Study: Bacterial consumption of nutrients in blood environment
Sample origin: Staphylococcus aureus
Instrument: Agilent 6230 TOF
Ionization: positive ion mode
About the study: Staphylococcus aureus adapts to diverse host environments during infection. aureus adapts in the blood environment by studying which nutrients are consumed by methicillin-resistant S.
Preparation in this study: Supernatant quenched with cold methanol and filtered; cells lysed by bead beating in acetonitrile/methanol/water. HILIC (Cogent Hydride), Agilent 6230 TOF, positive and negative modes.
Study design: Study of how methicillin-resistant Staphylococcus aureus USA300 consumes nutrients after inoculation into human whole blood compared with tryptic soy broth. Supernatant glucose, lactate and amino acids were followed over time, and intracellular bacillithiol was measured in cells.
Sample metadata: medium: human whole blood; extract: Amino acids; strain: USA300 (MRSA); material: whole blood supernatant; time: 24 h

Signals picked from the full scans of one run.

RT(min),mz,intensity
4.24,844.532,1.1e4
4.24,150.045,8.8e3
4.24,539.364,6.4e3
4.26,151.091,2.4e4
4.26,756.409,1.2e4
4.26,647.120,7.7e3
4.26,80.948,6.3e3
4.27,828.552,3.7e4
4.27,147.094,2.8e4
4.27,834.601,1.5e4
4.27,824.574,7.9e3
4.29,522.208,1.8e4
4.29,408.337,8.8e3
4.29,803.544,8.3e3
4.29,423.236,7.8e3
4.29,452.382,7.5e3
4.31,846.549,9.8e3
4.31,731.543,9.2e3
4.31,360.223,6.3e3
4.32,792.593,2.3e4
4.32,702.535,8.1e3
4.34,673.311,1.8e4
4.34,520.343,1.6e4
4.34,271.099,1.1e4
4.34,525.290,9.6e3
4.36,267.083,2.9e4
4.36,245.102,1.8e4
4.36,318.191,1.1e4
4.36,308.111,9.4e3
4.36,458.372,9.0e3
4.36,636.426,7.9e3
4.37,635.343,3.5e4
4.37,754.539,1.6e4
4.37,802.538,1.6e4
4.37,569.321,7.7e3
4.37,836.598,6.6e3
4.39,798.562,9.4e3
4.39,564.356,9.4e3
4.39,369.246,9.3e3
4.39,674.313,7.9e3
4.39,848.557,7.5e3
4.41,766.572,3.1e4
4.41,133.132,2.3e4
4.41,841.613,1.1e4
4.41,314.219,8.1e3
4.41,800.435,7.2e3
4.41,250.182,7.1e3
4.41,432.284,6.4e3
4.42,794.602,3.8e4
4.42,903.534,9.6e3
4.42,98.993,9.1e3
4.42,149.059,9.0e3
4.42,862.527,7.7e3
4.44,820.534,2.9e4
4.44,790.578,1.1e4
4.44,816.599,1.1e4
4.44,788.572,9.2e3
4.46,778.540,1.4e4
4.46,818.607,1.0e4
4.46,779.533,8.7e3
4.46,192.082,6.9e3
4.47,134.029,3.0e4
4.47,822.546,1.5e4
4.47,175.058,1.1e4
4.47,169.095,9.3e3
4.47,865.543,6.7e3
4.51,393.252,1.7e4
4.51,397.229,8.3e3
4.51,174.140,7.4e3
4.54,147.073,2.5e4
4.54,730.540,1.9e4
4.54,401.332,8.1e3
4.54,228.200,7.8e3
4.54,188.128,6.4e3
4.56,360.981,9.3e3
4.56,752.521,8.5e3
4.56,472.337,8.4e3
4.56,80.948,7.3e3
4.56,483.403,7.3e3
4.57,272.260,2.3e4
4.57,408.342,9.1e3
4.57,466.343,7.7e3
4.57,746.567,7.2e3
4.59,215.129,1.5e4
4.59,314.223,9.7e3
4.59,430.322,7.2e3
4.61,878.526,1.7e4
4.61,817.615,1.6e4
4.61,769.589,1.4e4
4.61,240.129,1.2e4
4.61,744.563,1.1e4
4.61,900.511,1.0e4
4.61,268.111,9.2e3
4.61,539.379,7.9e3
4.61,791.578,6.5e3
4.61,588.494,6.4e3
4.62,732.553,1.4e4
4.62,838.517,9.1e3
4.62,218.154,7.7e3
4.62,882.369,7.6e3
4.62,141.136,7.4e3
4.62,222.121,7.1e3
4.62,441.258,6.7e3
4.62,336.196,6.5e3
4.64,796.536,3.2e4
4.64,363.033,2.7e4
4.64,147.103,2.4e4
4.64,212.008,1.3e4
4.64,225.136,1.0e4
4.64,229.144,9.5e3
4.64,742.572,8.3e3
4.64,249.159,6.9e3
4.64,385.017,6.6e3
4.66,175.058,1.2e4
4.67,181.106,2.4e4
4.67,178.126,2.3e4
4.67,196.094,1.0e4
4.67,388.260,8.7e3
4.67,733.553,7.2e3
4.67,745.346,6.7e3
4.67,1120.584,6.5e3
4.67,416.298,6.3e3
4.69,82.034,3.2e4
4.69,165.105,1.2e4
4.69,141.091,9.1e3
4.69,198.119,7.3e3
4.71,565.365,7.7e3
4.71,407.338,7.2e3
4.71,582.413,6.6e3
4.71,546.403,6.4e3
4.72,133.113,2.7e4
4.72,242.020,1.0e4
4.72,103.087,8.4e3
4.74,197.120,3.0e4
4.74,341.265,1.0e4
4.74,569.321,8.0e3
4.74,614.141,7.5e3
4.74,540.434,6.9e3
4.76,313.056,3.2e4
4.76,218.075,1.4e4
4.76,92.071,1.3e4
4.76,413.312,1.1e4
4.76,458.374,1.1e4
4.76,408.312,1.1e4
4.76,881.364,1.0e4
4.76,564.358,1.0e4
4.76,335.038,8.9e3
4.76,356.154,8.7e3
4.76,467.118,7.9e3
4.76,608.393,6.9e3
4.76,496.422,6.6e3
4.77,186.060,2.3e4
4.77,232.086,1.6e4
4.77,215.126,1.5e4
4.77,210.113,1.3e4
4.77,541.237,1.0e4
4.77,255.108,9.8e3
4.77,125.064,9.3e3
4.77,931.597,7.3e3
4.77,211.113,7.0e3
4.77,616.139,6.8e3
4.79,65.019,3.5e4
4.79,190.016,2.9e4
4.79,147.103,2.3e4
4.79,190.042,2.0e4
4.79,1118.469,1.4e4
4.79,325.097,1.2e4
4.79,98.994,7.6e3
4.79,430.166,6.7e3
4.81,215.068,3.3e4
4.81,299.043,2.1e4
4.81,210.116,1.3e4
4.81,174.136,1.2e4
4.81,193.096,9.6e3
4.81,1096.498,9.2e3
4.81,229.146,8.9e3
4.81,452.375,6.8e3
4.81,318.222,6.5e3
4.82,605.145,1.6e4
4.82,236.136,9.9e3
4.82,213.139,6.7e3
4.84,440.234,2.3e4
4.84,111.065,2.1e4
4.84,225.141,1.8e4
4.84,168.121,1.8e4
4.84,108.042,1.5e4
4.84,349.181,1.1e4
4.84,329.155,8.2e3
4.84,161.034,7.8e3
4.84,472.343,7.3e3
4.84,239.155,6.7e3
4.84,270.318,6.5e3
4.86,212.143,2.2e4
4.86,539.387,1.0e4
4.86,250.179,9.3e3
4.86,399.194,8.8e3
4.86,507.226,8.3e3
4.87,429.373,1.3e4
4.87,162.145,1.2e4
4.87,385.165,8.8e3
4.87,416.305,8.5e3
4.87,551.360,8.3e3
4.87,321.022,7.0e3
4.87,418.048,6.9e3
4.87,465.245,6.6e3
4.87,824.308,6.6e3
4.87,319.230,6.6e3
4.89,428.376,3.2e4
4.89,449.243,2.8e4
4.89,406.335,2.4e4
4.89,448.344,2.2e4
4.89,376.180,1.4e4
4.89,429.317,1.4e4
4.89,560.523,1.4e4
4.89,521.180,1.3e4
4.89,136.126,1.1e4
4.89,218.211,1.0e4
4.89,449.342,9.1e3
4.89,452.384,8.9e3
4.89,478.324,8.9e3
4.89,543.170,8.5e3
4.89,293.167,7.9e3
4.89,468.114,6.9e3
4.91,255.103,2.1e4
4.91,368.429,1.4e4
4.91,427.258,1.2e4
4.91,327.013,1.0e4
4.91,114.091,8.0e3
4.91,421.248,7.6e3
4.91,222.114,7.1e3
4.91,279.215,7.0e3
4.91,381.205,6.8e3
4.91,107.048,6.4e3
4.92,424.352,3.7e4
4.92,104.106,1.6e4
4.92,81.988,9.6e3
4.92,450.259,8.5e3
4.92,356.288,7.0e3
4.92,377.192,7.0e3
4.92,365.185,6.7e3
4.92,464.380,6.6e3
4.94,305.028,3.0e4
4.94,221.098,2.8e4
4.94,147.072,2.5e4
4.94,204.128,1.9e4
4.94,108.079,1.2e4
4.94,151.088,1.1e4
4.94,722.503,7.4e3
4.94,463.217,6.6e3
4.94,540.442,6.6e3
4.96,300.292,2.9e4
4.96,90.091,1.7e4
4.96,411.052,1.3e4
4.96,881.366,1.1e4
4.96,408.311,1.1e4
4.96,219.082,7.7e3
4.96,551.371,6.8e3
4.97,155.059,1.2e4
4.97,344.233,1.2e4
4.97,329.051,1.1e4
4.97,339.205,7.9e3
4.97,318.178,7.3e3
4.97,527.430,6.8e3
4.99,142.101,1.4e4
4.99,369.257,6.7e3
5.01,553.375,2.2e4
5.01,402.354,1.1e4
5.01,476.324,1.0e4
5.01,298.276,8.3e3
5.01,422.300,7.7e3
5.01,177.143,7.0e3
5.01,319.236,7.0e3
5.01,389.144,6.5e3
5.02,302.308,1.7e4
5.02,490.226,1.2e4
5.02,551.150,1.2e4
5.02,349.177,1.0e4
5.02,407.031,8.8e3
5.02,586.278,8.1e3
5.04,177.101,1.1e4
5.04,309.054,1.0e4
5.04,529.171,1.0e4
5.04,573.136,9.3e3
5.04,772.596,8.8e3
5.04,1044.629,8.6e3
5.04,385.171,7.6e3
5.04,430.317,6.7e3
5.04,588.462,6.7e3
5.04,339.200,6.3e3
5.06,121.016,2.9e4
5.06,188.126,2.8e4
5.06,252.116,1.6e4
5.06,350.135,1.5e4
5.06,527.165,1.4e4
5.06,367.157,1.3e4
5.06,344.145,1.1e4
5.06,169.093,1.0e4
5.06,148.131,9.3e3
5.06,719.507,9.1e3
5.06,204.034,8.5e3
5.06,590.427,7.4e3
5.06,381.202,6.9e3
5.06,733.551,6.8e3
5.06,496.392,6.4e3
5.07,680.488,2.9e4
5.07,243.060,2.8e4
5.07,328.288,2.8e4
5.07,768.587,2.5e4
5.07,150.128,2.4e4
5.07,226.147,2.1e4
5.07,355.121,1.7e4
5.07,370.171,1.5e4
5.07,744.587,1.3e4
5.07,770.595,1.1e4
5.07,431.176,1.1e4
5.07,742.576,1.0e4
5.07,475.308,8.5e3
5.07,296.162,7.8e3
5.07,469.186,7.5e3
5.07,178.011,7.0e3
5.07,432.268,6.6e3
5.07,230.249,6.5e3
5.09,168.102,2.7e4
5.09,624.371,2.0e4
5.09,727.575,1.6e4
5.09,312.120,1.6e4
5.09,264.151,1.4e4
5.09,532.239,1.0e4
5.09,202.076,9.2e3
5.09,165.101,9.1e3
5.09,466.344,7.8e3
5.09,526.253,7.6e3
5.09,829.541,7.5e3
5.09,312.202,7.5e3
5.09,538.539,6.4e3
5.11,209.103,3.1e4
5.11,305.179,1.3e4
5.11,310.126,1.3e4
5.11,798.543,1.3e4
5.11,74.023,1.2e4
5.11,1118.470,1.2e4
5.11,286.276,1.2e4
5.11,88.040,1.2e4
5.11,931.307,1.1e4
5.11,304.157,9.2e3
5.11,393.243,7.0e3
5.11,227.083,7.0e3
5.11,824.558,6.9e3
5.11,556.361,6.4e3
5.12,297.064,2.1e4
5.12,147.093,2.0e4
5.12,871.320,1.9e4
5.12,149.064,1.7e4
5.12,549.084,1.5e4
5.12,165.057,1.4e4
5.12,189.081,1.3e4
5.12,800.270,1.2e4
5.12,554.357,8.7e3
5.14,263.091,2.8e4
5.14,316.145,2.4e4
5.14,729.591,2.3e4
5.14,282.127,1.3e4
5.14,418.373,1.3e4
5.14,397.220,9.3e3
5.14,416.292,8.6e3
5.14,450.265,7.9e3
5.14,751.565,7.9e3
5.14,1096.496,7.2e3
5.14,608.380,6.9e3
5.16,848.305,2.4e4
5.16,133.032,1.3e4
5.16,210.113,1.2e4
5.16,684.262,1.1e4
5.16,214.255,1.1e4
5.16,202.218,1.0e4
5.16,413.301,9.4e3
5.16,809.173,8.9e3
5.17,514.290,2.0e4
5.17,433.248,1.6e4
5.17,246.245,1.6e4
5.17,430.246,1.6e4
5.17,1073.713,1.2e4
5.17,536.283,1.2e4
5.17,675.543,1.2e4
5.17,411.260,1.2e4
5.17,572.366,1.0e4
5.17,541.242,9.4e3
5.17,434.247,8.7e3
5.17,365.189,7.9e3
5.17,430.323,6.7e3
5.17,539.374,6.6e3
5.17,501.371,6.4e3
5.19,58.065,2.4e4
5.19,138.089,2.3e4
5.19,302.194,1.2e4
5.19,376.300,1.1e4
5.19,444.336,1.0e4
5.19,55.052,9.6e3
5.19,457.338,9.1e3
5.19,260.159,9.1e3
